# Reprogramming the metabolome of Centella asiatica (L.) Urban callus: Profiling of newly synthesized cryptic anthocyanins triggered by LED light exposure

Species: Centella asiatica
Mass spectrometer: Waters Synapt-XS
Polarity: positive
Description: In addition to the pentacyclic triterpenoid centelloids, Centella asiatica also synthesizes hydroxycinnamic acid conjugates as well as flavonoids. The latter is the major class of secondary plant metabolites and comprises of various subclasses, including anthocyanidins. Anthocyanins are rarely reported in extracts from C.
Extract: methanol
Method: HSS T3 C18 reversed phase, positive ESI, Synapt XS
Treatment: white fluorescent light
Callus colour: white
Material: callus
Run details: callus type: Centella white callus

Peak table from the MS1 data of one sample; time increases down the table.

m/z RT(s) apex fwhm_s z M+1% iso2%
448.403 939 3.8e2 2 - - -
709.546 939 2.8e2 3 - - -
514.402 939 4.3e2 2 - - -
512.851 939 2.8e2 1 2 48 -
360.270 939 2.3e2 1 - - -
499.355 939 2.7e2 2 - - -
281.266 939 2.4e2 5 - - -
501.833 939 8.1e2 3 2 56 -
526.329 939 8.1e2 2 2 71 -
521.871 939 4.0e2 2 - - -
980.669 939 3.2e2 2 1 64 -
504.314 940 6.2e2 2 2 53 -
941.596 940 3.4e2 3 1 75 24
985.607 940 2.6e2 3 1 82 -
345.271 940 4.7e2 4 - - -
892.599 940 3.7e2 2 - - -
479.821 940 3.0e2 2 2 41 -
980.693 940 2.9e2 3 1 57 -
897.571 940 3.4e2 2 1 82 -
941.575 940 3.3e2 2 - - -
985.649 940 2.3e2 1 - - -
183.139 940 4.3e2 10 - - -
936.644 940 4.2e2 1 1 33 -
853.529 940 4.2e2 2 1 36 19
892.626 940 3.6e2 1 - - -
367.255 940 4.6e2 3 - - -
853.562 940 4.0e2 2 - - -
848.607 940 3.1e2 2 1 56 -
897.599 940 2.6e2 3 - - -
848.586 941 4.3e2 3 1 50 32
849.570 941 2.3e2 3 - - -
848.574 941 3.9e2 3 1 56 -
809.531 941 3.8e2 2 - - -
809.495 941 3.6e2 3 1 49 -
804.554 941 5.8e2 3 1 48 17
765.494 941 3.9e2 3 - - -
342.127 941 3.6e2 2 - - -
360.271 941 3.2e2 4 - - -
766.486 941 2.9e2 3 - - -
319.246 941 2.5e2 3 - - -
365.135 941 2.4e2 4 - - -
383.231 941 3.7e2 3 - - -
320.279 941 3.6e2 2 - - -
809.519 941 3.5e2 2 - - -
207.143 941 3.2e2 6 - - -
228.248 941 2.5e2 2 - - -
761.513 941 2.4e2 1 - - -
716.495 942 5.3e2 3 1 51 11
760.523 942 4.6e2 3 1 42 -
319.250 942 2.6e2 3 - - -
765.472 942 4.6e2 2 - - -
298.297 942 2.3e2 1 - - -
721.449 942 5.0e2 2 1 51 -
672.468 942 4.6e2 2 - - -
677.419 942 3.9e2 3 1 53 -
267.288 942 3.5e2 2 - - -
297.264 942 3.4e2 3 - - -
721.425 942 2.9e2 2 - - -
673.461 942 2.5e2 2 - - -
280.118 943 4.0e2 4 - - -
677.440 943 3.2e2 2 - - -
501.302 943 3.1e2 2 - - -
457.276 943 2.4e2 1 - - -
584.401 943 2.4e2 2 - - -
545.335 943 3.8e2 2 1 34 -
217.124 943 3.4e2 3 - - -
199.198 943 2.8e2 3 - - -
589.349 943 2.7e2 3 - - -
709.546 943 3.2e2 2 - - -
190.066 944 5.0e2 3 - - -
267.291 944 3.6e2 2 - - -
242.305 945 2.5e2 1 - - -
267.286 945 4.7e2 3 1 27 -
709.533 945 3.8e2 7 - - -
231.145 945 2.7e2 1 - - -
535.149 946 2.7e2 5 - - -
158.107 946 2.3e2 3 - - -
174.142 946 4.6e2 11 - - -
297.266 946 5.6e2 16 - - -
576.552 946 5.2e2 5 - - -
283.284 946 7.0e2 6 - - -
711.551 946 2.7e2 8 - - -
201.211 947 7.3e2 2 - - -
704.583 947 2.3e2 1 - - -
199.199 948 3.8e2 2 - - -
209.120 948 2.5e2 4 - - -
600.542 948 2.4e2 3 - - -
207.141 948 4.0e2 9 - - -
281.265 949 3.4e2 2 - - -
599.550 949 4.7e2 6 - - -
280.118 949 4.5e2 4 - - -
728.584 949 2.3e2 3 - - -
199.193 949 3.4e2 1 - - -
577.574 949 4.3e2 1 1 49 -
217.122 949 2.9e2 2 - - -
711.547 949 2.6e2 14 - - -
158.167 950 3.9e2 12 - - -
427.428 950 2.8e2 2 - - -
269.274 950 2.4e2 1 - - -
522.396 950 2.7e2 6 - - -
228.251 950 3.8e2 2 - - -
279.251 950 3.6e2 4 - - -
577.555 951 4.7e2 3 - - -
171.163 951 6.7e2 9 - - -
205.101 951 3.1e2 7 - - -
244.138 951 2.4e2 8 - - -
167.109 951 2.4e2 6 - - -
299.281 952 5.5e2 4 - - -
226.177 952 6.5e2 2 - - -
281.269 952 4.7e2 14 - - -
577.565 953 4.2e2 10 - - -
704.571 953 2.4e2 9 - - -
576.555 953 5.6e2 3 - - -
599.551 954 4.5e2 6 - - -
576.565 954 3.9e2 2 - - -
535.147 954 2.3e2 9 - - -
209.122 954 3.4e2 8 - - -
337.297 955 2.5e2 2 - - -
305.296 955 3.6e2 1 - - -
231.141 955 3.2e2 5 - - -
520.426 955 2.4e2 2 - - -
476.398 956 2.9e2 1 1 40 -
476.391 956 2.6e2 2 1 45 -
599.551 956 4.1e2 3 - - -
349.321 956 2.7e2 3 - - -
199.197 956 4.3e2 15 - - -
432.362 956 3.7e2 3 - - -
188.146 956 3.1e2 4 - - -
259.181 956 2.9e2 2 - - -
447.381 956 2.4e2 6 - - -
259.186 957 2.9e2 3 - - -
231.150 957 2.6e2 1 - - -
228.250 957 7.4e2 2 - - -
232.188 958 2.8e2 1 - - -
678.521 958 2.6e2 2 1 32 -
280.119 958 6.5e2 10 - - -
590.472 958 5.6e2 2 1 42 -
174.143 958 4.8e2 8 - - -
297.268 958 4.2e2 5 - - -
254.268 958 2.8e2 3 - - -
370.324 959 4.6e2 2 1 38 -
576.547 959 4.0e2 3 - - -
297.263 959 3.6e2 2 - - -
634.510 959 3.2e2 3 - - -
634.491 959 3.2e2 2 - - -
209.123 959 3.0e2 4 - - -
547.450 959 2.4e2 3 - - -
546.439 959 7.3e2 3 - - -
414.355 959 5.6e2 2 - - -
419.303 959 2.5e2 3 - - -
397.326 959 5.1e2 3 1 29 -
485.386 959 2.7e2 2 1 41 -
463.342 959 2.7e2 2 - - -
441.357 959 4.6e2 2 - - -
599.548 959 3.4e2 4 1 57 -
419.311 959 3.1e2 3 - - -
158.112 959 2.5e2 2 - - -
355.311 959 2.3e2 4 - - -
502.412 959 7.3e2 2 1 47 13
280.188 959 2.9e2 4 - - -
547.459 959 2.6e2 2 1 29 -
507.365 959 2.4e2 2 - - -
187.142 960 6.7e2 19 - - -
174.141 960 5.4e2 10 - - -
577.555 960 4.3e2 3 1 31 -
576.552 960 4.3e2 3 - - -
339.318 960 2.3e2 3 - - -
230.155 961 3.5e2 4 - - -
403.265 961 6.0e2 2 1 23 -
207.141 961 6.1e2 12 - - -
283.289 962 4.9e2 3 - - -
244.139 962 2.4e2 9 - - -
170.110 962 7.6e2 9 - - -
158.166 962 5.4e2 7 - - -
171.163 962 7.5e2 14 - - -
158.109 962 3.6e2 10 - - -
283.284 962 5.0e2 2 - - -
179.075 963 2.4e2 3 - - -
311.331 963 3.1e2 2 - - -
556.496 966 3.1e2 1 - - -
199.191 966 2.3e2 3 - - -
468.431 967 2.8e2 1 1 37 -
512.442 967 2.6e2 3 - - -
424.394 967 2.4e2 3 - - -
512.458 968 3.6e2 3 - - -
468.435 968 3.0e2 2 - - -
468.419 968 2.7e2 2 - - -
526.484 979 2.3e2 2 - - -
482.434 979 2.3e2 2 - - -
270.294 986 2.4e2 2 - - -
279.115 1000 2.4e2 4 - - -
607.343 1012 3.2e2 3 - - -
279.116 1023 7.2e2 2 - - -
359.266 1077 2.5e2 7 - - -
229.157 1079 3.7e2 3 - - -
124.095 1079 8.2e2 1 - - -
231.154 1079 7.0e2 1 - - -
243.958 1079 6.4e2 1 - - -
148.098 1079 6.3e2 1 - - -
268.083 1079 6.1e2 1 - - -
301.201 1079 5.7e2 1 - - -
189.128 1079 4.9e2 1 - - -
261.155 1079 2.7e2 2 - - -
312.218 1079 8.1e2 1 - - -
392.260 1079 8.0e2 1 - - -
218.158 1079 6.6e2 2 - - -
329.242 1079 4.4e2 1 - - -
354.239 1079 3.1e2 1 - - -
156.054 1079 3.1e2 1 - - -
213.131 1079 2.7e2 2 - - -
182.155 1080 3.7e2 1 - - -
733.530 1080 2.4e2 1 - - -
313.210 1080 2.3e2 1 - - -
185.641 1080 4.5e2 1 - - -
709.529 1080 3.6e2 2 - - -
305.179 1080 2.6e2 2 - - -
192.077 1080 7.7e2 2 - - -
354.313 1080 5.9e2 8 - - -
217.123 1080 4.2e2 2 - - -
175.132 1080 2.9e2 2 - - -
152.049 1080 2.7e2 1 - - -
223.034 1080 4.8e2 2 - - -
209.120 1080 3.9e2 2 - - -
203.019 1080 3.9e2 1 - - -
153.043 1080 2.3e2 2 - - -
260.031 1081 5.7e2 2 - - -
243.023 1081 5.1e2 2 - - -
225.046 1081 4.4e2 3 - - -
575.549 1081 4.2e2 3 - - -
125.996 1081 4.1e2 2 - - -
207.036 1081 3.2e2 2 - - -
219.000 1081 4.3e2 2 - - -
207.033 1081 3.8e2 3 - - -
201.989 1081 3.8e2 2 - - -
184.017 1081 3.0e2 1 - - -
264.974 1081 5.2e2 6 - - -
216.001 1081 2.6e2 2 - - -
306.007 1082 2.6e2 3 - - -
227.999 1083 2.5e2 2 - - -
224.005 1083 2.8e2 2 - - -
359.271 1084 2.9e2 2 - - -
171.164 1084 2.9e2 3 - - -
224.027 1084 2.6e2 1 - - -
174.140 1085 2.6e2 5 - - -
264.977 1085 2.9e2 2 - - -
359.265 1085 3.1e2 8 - - -
199.195 1087 2.6e2 9 - - -
280.118 1087 3.8e2 5 - - -
187.141 1088 3.7e2 13 - - -
521.871 1088 3.1e2 1 - - -
360.935 1088 2.6e2 1 - - -
322.987 1088 2.4e2 2 - - -
281.953 1088 4.4e2 2 - - -
387.973 1089 3.0e2 2 - - -
171.162 1089 4.6e2 19 - - -
496.911 1089 2.5e2 3 - - -
158.108 1089 2.4e2 7 - - -
359.268 1090 3.0e2 4 - - -
354.311 1091 3.7e2 9 - - -
247.190 1091 2.5e2 1 - - -
280.121 1093 2.3e2 3 - - -
174.143 1093 2.3e2 4 - - -
158.974 1095 2.6e2 5 - - -
264.975 1096 4.0e2 5 - - -
187.141 1096 3.2e2 4 - - -
187.137 1096 2.4e2 3 - - -
158.973 1099 3.7e2 5 - - -
199.045 1100 4.5e2 11 - - -
354.312 1100 2.7e2 4 - - -
224.146 1102 2.6e2 10 - - -
280.118 1103 2.6e2 5 - - -
183.000 1103 2.4e2 3 - - -
199.049 1103 2.3e2 1 - - -
158.015 1103 4.7e2 14 - - -
223.942 1104 2.7e2 2 - - -
191.008 1109 6.2e2 22 - - -
224.147 1109 2.4e2 2 - - -
264.973 1109 2.6e2 3 - - -
280.119 1110 2.8e2 5 - - -
280.118 1117 2.3e2 2 - - -
224.146 1118 3.2e2 10 - - -
280.118 1119 2.4e2 9 - - -
183.000 1122 2.5e2 10 - - -
354.312 1124 2.9e2 15 - - -
224.142 1128 2.5e2 2 - - -
182.997 1129 2.7e2 1 - - -
224.141 1131 2.4e2 3 - - -
280.115 1132 3.1e2 2 - - -
200.002 1133 5.5e2 3 - - -
224.146 1134 3.4e2 20 - - -
191.007 1135 3.2e2 8 - - -
354.310 1135 2.4e2 7 - - -
191.008 1140 3.2e2 24 - - -
191.006 1142 2.8e2 5 - - -
171.162 1144 3.2e2 21 - - -
224.145 1152 3.0e2 5 - - -
186.970 1154 2.4e2 1 - - -
354.307 1156 2.3e2 8 - - -
280.116 1157 2.4e2 7 - - -
187.141 1158 2.4e2 8 - - -
224.145 1161 3.5e2 11 - - -
280.118 1163 2.9e2 3 - - -
280.113 1166 2.8e2 4 - - -
194.133 1168 3.2e2 10 - - -
171.162 1170 3.7e2 9 - - -
158.016 1171 2.4e2 7 - - -
354.308 1173 2.4e2 1 - - -
171.162 1173 2.9e2 19 - - -
194.130 1173 2.3e2 4 - - -
158.014 1175 2.4e2 8 - - -
191.009 1176 3.2e2 18 - - -
280.117 1176 2.5e2 14 - - -
280.116 1183 3.0e2 3 - - -
280.120 1184 2.6e2 5 - - -
171.160 1184 2.3e2 3 - - -
247.184 1186 2.7e2 8 - - -
280.116 1190 2.8e2 3 - - -
224.145 1190 3.8e2 7 - - -
200.004 1191 5.6e2 27 - - -
224.144 1192 3.6e2 4 - - -
280.119 1194 2.9e2 3 - - -
171.159 1194 2.9e2 5 - - -
280.114 1195 3.0e2 2 - - -
280.119 1198 3.3e2 3 - - -
